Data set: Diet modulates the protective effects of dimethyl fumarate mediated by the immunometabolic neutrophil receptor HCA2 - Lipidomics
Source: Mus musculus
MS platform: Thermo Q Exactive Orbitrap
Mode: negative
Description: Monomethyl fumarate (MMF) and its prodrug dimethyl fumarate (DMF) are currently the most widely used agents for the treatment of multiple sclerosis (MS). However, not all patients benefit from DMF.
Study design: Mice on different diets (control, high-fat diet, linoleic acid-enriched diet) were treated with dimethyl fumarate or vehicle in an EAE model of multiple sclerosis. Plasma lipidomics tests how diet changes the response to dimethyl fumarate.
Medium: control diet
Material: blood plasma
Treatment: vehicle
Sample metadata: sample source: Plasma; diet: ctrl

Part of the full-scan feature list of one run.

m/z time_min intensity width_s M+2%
1529.847 1.19 7.5e6 5 30
1485.821 1.19 6.8e6 5 37
1573.873 1.19 6.8e6 5 39
1441.795 1.19 6.3e6 5 32
1397.769 1.19 6.0e6 5 -
1617.898 1.19 6.0e6 5 36
1353.742 1.19 5.4e6 5 -
1705.951 1.19 3.8e6 5 -
1663.933 1.19 2.2e6 5 -
1707.957 1.19 1.7e6 5 -
1431.768 1.22 1.6e6 14 -
1607.870 1.22 1.1e6 15 76
1509.781 1.22 8.3e5 9 -
1665.828 1.22 8.0e5 11 -
1577.777 1.22 7.9e5 11 -
1475.793 1.25 1.4e6 14 66
1519.820 1.25 1.3e6 14 71
1387.741 1.25 1.3e6 14 63
1563.846 1.25 1.3e6 14 60
1299.690 1.25 1.2e6 14 -
1343.716 1.25 1.1e6 14 -
1255.663 1.25 9.0e5 14 -
269.087 1.30 2.8e6 10 -
321.043 1.30 1.6e6 15 -
335.047 1.38 6.1e6 8 -
357.029 1.38 4.3e6 8 -
373.002 1.38 1.9e6 8 -
313.065 1.42 9.2e6 11 -
329.030 1.42 6.3e6 15 -
351.021 1.42 1.9e6 11 -
351.012 1.42 1.7e6 11 -
329.039 1.42 1.6e6 11 -
1573.874 1.42 1.6e6 8 -
398.101 1.42 1.0e6 11 -
605.156 1.42 9.7e5 12 -
514.284 1.42 9.2e5 11 -
428.111 1.42 9.1e5 11 -
291.083 1.47 2.1e7 15 1
273.073 1.47 1.1e6 15 -
439.247 1.52 2.1e6 14 29
